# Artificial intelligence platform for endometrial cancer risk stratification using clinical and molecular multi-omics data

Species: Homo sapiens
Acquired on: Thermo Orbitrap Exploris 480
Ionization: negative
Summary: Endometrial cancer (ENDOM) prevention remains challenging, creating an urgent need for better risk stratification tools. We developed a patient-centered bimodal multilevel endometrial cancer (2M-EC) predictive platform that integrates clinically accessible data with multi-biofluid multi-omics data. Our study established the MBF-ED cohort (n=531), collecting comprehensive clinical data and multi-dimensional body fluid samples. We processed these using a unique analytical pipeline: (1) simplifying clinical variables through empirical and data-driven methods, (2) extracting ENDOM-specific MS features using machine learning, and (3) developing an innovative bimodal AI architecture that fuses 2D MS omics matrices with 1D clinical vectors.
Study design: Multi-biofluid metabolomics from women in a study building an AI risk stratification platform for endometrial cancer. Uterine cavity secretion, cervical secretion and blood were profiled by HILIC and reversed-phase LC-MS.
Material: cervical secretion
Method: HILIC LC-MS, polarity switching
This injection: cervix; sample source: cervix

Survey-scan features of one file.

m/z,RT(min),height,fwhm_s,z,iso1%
84.951,0.49,2.5e6,3,-,-
305.216,0.50,1.5e8,5,1,17
275.169,0.50,2.7e7,4,1,20
115.040,0.50,2.5e7,3,1,7
341.179,0.50,2.4e7,3,1,23
238.078,0.50,2.3e7,3,2,22
617.357,0.50,6.0e6,2,-,-
491.341,0.50,6.0e6,3,-,-
213.023,0.50,5.5e6,3,-,-
695.311,0.50,5.4e6,3,-,-
409.311,0.50,4.1e6,3,-,-
435.290,0.50,3.1e6,3,-,-
422.229,0.50,3.1e6,3,-,-
433.263,0.50,3.1e6,3,-,-
94.981,0.50,2.6e6,5,-,-
165.041,0.50,2.4e6,4,-,-
215.838,0.50,2.3e6,6,-,-
291.200,0.51,2.0e8,4,1,16
277.184,0.51,1.4e8,3,1,16
327.164,0.51,2.3e7,3,1,22
239.085,0.51,2.3e7,3,2,24
459.327,0.51,2.1e7,3,1,35
233.155,0.51,1.8e7,3,-,-
383.153,0.51,1.2e7,3,1,26
255.233,0.51,1.1e7,3,1,18
296.259,0.51,1.1e7,3,-,-
403.264,0.51,1.1e7,3,-,-
124.991,0.51,9.1e6,3,-,-
274.192,0.51,8.6e6,3,-,-
223.028,0.51,7.1e6,3,-,-
89.024,0.51,5.7e6,3,-,-
147.947,0.51,5.6e6,3,-,-
279.233,0.51,5.4e6,3,-,-
699.477,0.51,4.2e6,3,1,51
283.264,0.51,4.2e6,3,-,-
653.301,0.51,3.8e6,2,-,-
689.415,0.51,3.6e6,2,-,-
141.017,0.51,3.6e6,3,-,-
280.062,0.51,3.6e6,3,-,-
205.160,0.51,3.4e6,2,-,-
467.214,0.51,3.1e6,3,-,-
215.002,0.51,3.0e6,5,-,-
281.249,0.51,2.9e6,3,-,-
85.004,0.51,2.9e6,3,-,-
201.918,0.51,2.8e6,3,-,-
149.945,0.51,2.8e6,3,-,-
277.166,0.52,8.7e7,2,1,12
114.936,0.52,7.3e7,3,-,-
199.007,0.52,3.7e7,3,-,-
116.934,0.52,3.3e7,3,-,-
337.275,0.52,2.6e7,2,1,20
207.012,0.52,2.2e7,3,1,11
363.185,0.52,1.4e7,2,1,29
123.902,0.52,1.3e7,3,-,-
309.244,0.52,1.3e7,2,-,-
203.869,0.52,1.1e7,3,-,-
211.134,0.52,1.0e7,2,-,-
205.867,0.52,8.6e6,3,-,-
214.833,0.52,8.6e6,3,-,-
313.148,0.52,7.7e6,3,-,-
212.835,0.52,6.2e6,3,-,-
125.900,0.52,5.1e6,3,-,-
221.155,0.52,4.9e6,2,-,-
332.174,0.52,4.5e6,3,2,36
209.990,0.52,4.4e6,2,-,-
218.997,0.52,3.6e6,3,-,-
434.266,0.52,3.6e6,3,-,-
216.831,0.52,3.0e6,3,-,-
239.060,0.52,2.9e6,3,-,-
425.076,0.52,2.8e6,2,-,-
355.159,0.52,2.3e6,4,-,-
110.976,0.53,4.1e7,4,-,-
219.990,0.53,2.1e7,3,-,-
212.909,0.53,1.3e7,2,-,-
248.133,0.53,8.7e6,2,-,-
150.921,0.53,7.8e6,3,-,-
176.924,0.53,4.9e6,2,-,-
297.244,0.53,4.7e6,3,-,-
437.241,0.53,4.2e6,3,-,-
152.919,0.53,3.9e6,2,-,-
153.982,0.54,3.8e6,3,-,-
146.966,0.55,1.2e7,6,-,-
161.914,0.55,9.4e6,4,-,-
413.200,0.55,3.4e6,4,1,29
188.039,0.56,1.8e7,3,1,7
390.269,0.56,1.7e7,3,1,21
156.964,0.56,1.1e7,4,-,-
269.212,0.56,3.1e6,3,1,20
134.895,0.56,2.6e6,6,-,-
180.034,0.57,2.6e7,3,1,5
293.161,0.57,4.3e6,3,1,14
473.218,0.57,3.5e6,3,1,29
228.070,0.57,2.6e6,3,-,-
224.062,0.58,4.2e7,5,2,21
171.012,0.58,1.9e7,3,-,-
200.014,0.58,1.7e7,3,1,6
362.237,0.58,6.8e6,3,-,-
137.025,0.58,6.1e6,3,-,-
225.059,0.58,3.6e6,4,2,24
174.023,0.58,3.1e6,2,-,-
156.997,0.58,2.5e6,2,-,-
204.981,0.58,2.4e6,2,-,-
316.188,0.60,1.1e7,3,1,14
142.958,0.60,4.9e6,3,-,-
193.091,0.60,4.8e6,2,-,-
352.217,0.60,3.6e6,3,-,-
356.281,0.60,3.2e6,3,-,-
251.114,0.60,3.2e6,3,-,-
121.030,0.60,2.9e6,5,-,-
135.045,0.60,2.9e6,4,-,-
320.190,0.61,3.1e6,3,-,-
196.911,0.61,2.2e6,3,-,-
865.503,0.62,1.2e7,3,1,50
367.358,0.62,6.6e6,3,-,-
555.417,0.62,5.8e6,3,1,36
841.503,0.62,4.4e6,3,1,51
225.070,0.62,3.6e6,3,-,-
869.532,0.62,3.0e6,3,1,40
182.046,0.62,2.7e6,5,-,-
301.217,0.63,7.0e8,3,1,21
87.009,0.63,3.7e7,3,-,-
95.952,0.63,1.9e7,3,-,-
625.424,0.63,1.3e7,3,1,49
365.343,0.63,1.0e7,3,-,-
386.195,0.63,7.7e6,3,1,21
383.221,0.63,5.4e6,3,-,-
228.045,0.63,5.1e6,3,-,-
843.517,0.63,4.9e6,3,1,39
585.286,0.63,4.7e6,3,-,-
321.244,0.63,4.6e6,5,-,-
641.397,0.63,3.2e6,3,-,-
845.533,0.63,3.0e6,3,1,45
453.169,0.63,3.0e6,3,-,-
402.169,0.63,2.4e6,3,-,-
127.948,0.63,2.3e6,3,-,-
337.311,0.64,2.8e7,3,1,23
319.228,0.64,1.8e7,3,1,20
819.518,0.64,1.6e7,3,1,59
817.503,0.64,1.5e7,3,1,52
331.264,0.64,1.4e7,3,-,-
821.533,0.64,9.8e6,3,1,37
339.327,0.64,6.2e6,4,-,-
321.210,0.64,6.0e6,3,-,-
263.023,0.64,4.9e6,3,-,-
427.228,0.64,3.2e6,3,-,-
309.156,0.64,3.2e6,3,-,-
303.233,0.65,3.4e8,3,1,22
299.202,0.65,1.1e8,3,1,23
305.249,0.65,3.6e7,3,1,25
311.296,0.65,2.4e7,3,1,22
309.280,0.65,2.3e7,3,1,21
248.080,0.65,1.8e7,3,2,29
795.517,0.65,1.2e7,4,1,40
329.249,0.65,1.1e7,3,-,-
793.502,0.65,1.0e7,3,1,57
797.532,0.65,7.3e6,3,1,35
823.548,0.65,4.4e6,3,-,-
627.438,0.65,3.4e6,2,-,-
125.929,0.65,2.8e6,21,-,-
281.249,0.66,4.7e8,3,1,19
327.233,0.66,4.7e7,3,1,26
773.533,0.66,2.0e7,3,1,43
116.929,0.66,2.0e7,9,-,-
307.264,0.66,1.8e7,3,-,-
189.034,0.66,1.2e7,2,-,-
297.280,0.66,9.0e6,4,-,-
731.523,0.66,7.6e6,3,-,-
227.108,0.66,7.0e6,4,-,-
365.268,0.66,5.3e6,3,-,-
301.145,0.66,5.0e6,4,-,-
171.103,0.66,4.1e6,4,-,-
603.440,0.66,3.9e6,3,-,-
155.002,0.66,2.4e6,5,-,-
295.264,0.66,2.3e6,6,-,-
309.040,0.66,2.3e6,5,-,-
283.264,0.67,2.1e9,3,1,19
279.233,0.67,6.9e8,3,1,20
269.249,0.67,1.0e8,3,1,20
345.244,0.67,7.0e7,3,1,26
293.179,0.67,6.4e7,3,1,16
771.518,0.67,4.2e7,3,1,46
769.502,0.67,3.7e7,3,1,40
149.987,0.67,1.8e7,3,-,-
246.075,0.67,1.3e7,3,-,-
589.518,0.67,1.3e7,2,-,-
122.976,0.67,1.1e7,5,-,-
267.233,0.67,8.9e6,4,-,-
297.186,0.67,7.2e6,3,-,-
210.065,0.67,6.1e6,4,-,-
167.980,0.67,4.6e6,3,-,-
746.506,0.67,4.1e6,3,-,-
361.238,0.67,3.3e6,5,-,-
207.139,0.67,2.9e6,5,-,-
385.169,0.67,2.4e6,6,-,-
119.976,0.68,6.2e7,20,1,2
277.217,0.68,5.3e7,3,1,17
253.218,0.68,4.7e7,3,1,18
307.228,0.68,1.2e7,3,-,-
778.539,0.68,1.0e7,2,1,46
561.486,0.68,7.7e6,3,1,50
79.957,0.68,6.1e6,15,-,-
776.523,0.68,5.7e6,3,-,-
325.275,0.68,2.3e6,3,-,-
255.233,0.70,3.7e9,3,1,18
222.992,0.70,7.4e7,2,1,4
403.262,0.70,2.6e7,3,-,-
136.943,0.70,2.1e7,3,-,-
377.283,0.70,1.8e7,2,-,-
533.455,0.70,1.7e7,2,1,40
299.259,0.70,1.4e7,2,-,-
750.507,0.70,1.2e7,3,-,-
136.991,0.70,8.9e6,5,-,-
754.539,0.70,7.9e6,3,-,-
110.940,0.70,6.3e6,3,-,-
202.029,0.70,5.9e6,2,-,-
185.009,0.70,5.6e6,2,-,-
355.286,0.70,4.9e6,2,-,-
780.553,0.70,4.5e6,2,-,-
203.057,0.70,4.0e6,4,-,-
343.228,0.70,2.7e6,3,-,-
241.217,0.71,1.2e8,3,1,15
375.231,0.71,6.2e7,3,-,-
271.228,0.71,5.5e7,2,1,16
295.957,0.71,2.3e7,3,-,-
83.025,0.71,2.0e7,2,-,-
728.523,0.71,9.5e6,2,-,-
227.202,0.72,4.5e8,3,1,14
393.278,0.72,8.2e7,2,-,-
349.251,0.72,5.3e7,2,-,-
419.257,0.72,2.3e7,2,1,28
417.242,0.72,1.3e7,2,-,-
474.263,0.72,8.5e6,13,1,30
313.239,0.72,5.1e6,3,-,-
744.524,0.72,4.2e6,5,-,-
309.206,0.72,3.9e6,5,-,-
437.304,0.73,8.8e7,3,-,-
333.186,0.73,5.1e7,2,-,-
365.246,0.73,5.0e7,3,1,21
360.196,0.73,4.1e7,2,-,-
321.220,0.73,3.8e7,2,1,16
297.244,0.73,2.0e7,4,1,18
213.186,0.73,1.8e7,3,-,-
277.181,0.73,9.8e6,3,-,-
129.056,0.74,9.3e8,3,-,-
199.170,0.74,2.4e8,2,1,13
481.330,0.74,7.5e7,3,-,-
409.273,0.74,5.1e7,3,1,19
453.299,0.74,4.2e7,2,-,-
188.112,0.74,3.9e7,2,-,-
769.502,0.74,3.3e7,4,1,44
773.533,0.74,3.0e7,5,1,44
771.517,0.74,2.9e7,3,1,35
553.388,0.74,2.2e7,2,-,-
101.061,0.74,1.2e7,3,-,-
775.548,0.74,1.1e7,3,-,-
185.155,0.74,4.6e6,3,-,-
743.523,0.74,4.0e6,8,-,-
798.537,0.74,3.4e6,2,-,-
248.080,0.75,4.3e8,3,2,27
80.917,0.75,1.8e8,3,-,-
78.919,0.75,1.6e8,2,-,-
115.040,0.75,9.9e7,4,-,-
241.072,0.75,7.9e7,2,2,26
569.383,0.75,6.7e7,2,-,-
525.356,0.75,5.8e7,2,1,27
497.325,0.75,4.9e7,3,-,-
613.409,0.75,4.4e7,2,1,35
541.351,0.75,4.2e7,2,-,-
497.167,0.75,3.6e7,2,1,25
255.088,0.75,3.4e7,3,-,-
249.077,0.75,3.0e7,3,-,-
747.518,0.75,2.6e7,3,-,-
194.013,0.75,2.5e7,3,1,6
597.414,0.75,2.3e7,3,-,-
342.247,0.75,2.3e7,2,-,-
641.440,0.75,2.2e7,2,-,-
171.139,0.75,2.1e7,3,-,-
265.158,0.75,1.7e7,2,-,-
229.039,0.75,1.6e7,3,-,-
296.187,0.75,1.4e7,2,-,-
761.533,0.75,1.2e7,3,-,-
234.065,0.75,1.2e7,2,-,-
269.212,0.75,1.1e7,3,-,-
295.228,0.75,1.1e7,3,-,-
314.270,0.75,9.8e6,4,-,-
219.066,0.75,9.7e6,3,-,-
519.150,0.75,9.7e6,2,-,-
309.171,0.75,8.8e6,3,-,-
236.105,0.75,8.6e6,2,-,-
221.155,0.75,7.0e6,3,-,-
273.065,0.75,6.8e6,2,-,-
759.518,0.75,5.6e6,4,1,53
312.255,0.75,4.4e6,3,-,-
183.139,0.75,2.5e6,5,-,-
205.044,0.75,2.3e6,3,-,-
157.123,0.76,7.5e7,3,-,-
143.108,0.76,3.9e7,2,-,-
585.378,0.76,3.0e7,2,-,-
557.458,0.76,2.3e7,4,1,39
317.212,0.76,2.2e7,3,1,16
789.512,0.76,1.7e7,3,-,-
213.012,0.76,1.5e7,2,-,-
717.456,0.76,1.5e7,2,-,-
185.013,0.76,1.4e7,9,-,-
315.197,0.76,1.3e7,3,-,-
299.259,0.76,1.3e7,2,-,-
227.108,0.76,1.3e7,3,-,-
333.207,0.76,1.3e7,3,1,19
573.453,0.76,1.1e7,2,1,42
445.333,0.76,9.5e6,2,1,25
761.483,0.76,9.4e6,2,-,-
301.145,0.76,7.6e6,4,-,-
457.151,0.76,6.9e6,3,-,-
559.473,0.76,6.8e6,2,-,-
247.072,0.76,6.7e6,2,-,-
169.123,0.76,4.9e6,3,-,-
311.223,0.76,4.6e6,3,-,-
185.118,0.76,4.5e6,3,-,-
375.181,0.76,4.4e6,3,-,-
473.364,0.76,4.0e6,2,-,-
330.265,0.76,3.9e6,3,-,-
328.249,0.76,3.7e6,3,-,-
449.364,0.76,3.7e6,3,-,-
335.223,0.76,2.9e6,3,-,-
388.271,0.76,2.5e6,3,-,-
331.192,0.76,2.4e6,3,-,-
722.513,0.77,5.4e7,2,1,42
750.544,0.77,3.3e7,2,1,46
748.526,0.77,2.7e7,4,1,53
419.259,0.77,2.6e7,3,-,-
149.061,0.77,2.4e7,4,-,-
698.513,0.77,1.9e7,2,-,-
700.529,0.77,1.9e7,2,-,-
724.528,0.77,1.8e7,2,-,-
726.545,0.77,1.7e7,2,-,-
129.092,0.77,1.5e7,4,-,-
766.539,0.77,1.5e7,2,1,48
209.155,0.77,8.8e6,4,-,-
575.468,0.77,8.3e6,3,1,37
327.181,0.77,8.0e6,4,1,24
740.524,0.77,7.8e6,3,-,-
776.556,0.77,6.9e6,4,1,54
537.416,0.77,6.3e6,2,-,-
435.254,0.77,6.1e6,2,-,-
447.349,0.77,5.7e6,2,-,-
764.522,0.77,5.5e6,2,-,-
738.507,0.77,4.9e6,7,1,39
778.573,0.77,4.9e6,2,-,-
720.495,0.77,4.7e6,3,-,-
714.508,0.77,4.1e6,5,-,-
489.359,0.77,2.7e6,2,-,-
429.301,0.77,2.5e6,2,-,-
95.025,0.77,2.5e6,5,-,-
201.113,0.77,2.4e6,2,-,-
349.202,0.77,2.3e6,3,-,-
186.114,0.77,2.3e6,6,-,-
885.549,0.78,5.4e7,2,1,50
816.576,0.78,2.5e7,3,-,-
742.539,0.78,2.1e7,3,-,-
818.592,0.78,1.9e7,3,-,-
788.545,0.78,1.8e7,3,1,41
844.607,0.78,1.3e7,3,-,-
840.575,0.78,1.1e7,3,1,50
786.530,0.78,8.1e6,4,1,45
768.554,0.78,8.1e6,3,-,-
72.993,0.78,7.7e6,4,-,-
728.559,0.78,7.6e6,3,-,-
770.570,0.78,7.4e6,3,-,-
883.534,0.78,6.9e6,6,1,50
857.518,0.78,6.4e6,2,1,56
810.528,0.78,5.6e6,5,1,45
812.543,0.78,4.4e6,3,-,-
836.540,0.78,3.4e6,2,-,-
329.191,0.78,3.0e6,2,-,-
814.559,0.78,2.7e6,2,-,-
911.564,0.78,2.5e6,2,-,-
909.549,0.78,2.5e6,2,-,-
140.986,0.80,3.6e7,3,-,-
343.995,0.80,4.6e6,6,-,-
859.532,0.80,3.7e6,3,1,47
94.981,0.81,7.7e6,21,-,-
141.017,0.82,8.5e6,16,-,-
72.993,0.82,6.8e6,6,-,-
76.970,0.82,2.5e6,18,-,-
337.236,0.83,5.6e6,9,1,22
140.986,0.84,6.1e7,5,1,2
365.268,0.84,3.2e6,10,1,28
96.960,0.85,3.5e6,11,-,-
89.024,0.88,9.1e6,10,-,-
115.004,0.89,3.3e6,5,-,-
525.356,0.89,2.6e6,5,-,-
497.325,0.92,2.6e6,5,1,19
370.279,0.92,2.3e6,5,1,24
150.023,0.92,2.2e6,13,-,-
119.976,0.93,4.6e7,47,-,-
569.383,0.93,3.3e6,4,1,25
761.534,0.93,2.9e6,5,1,40
342.247,0.93,2.5e6,5,1,22
309.171,0.94,2.9e6,5,1,23
115.040,0.95,2.1e7,7,1,6
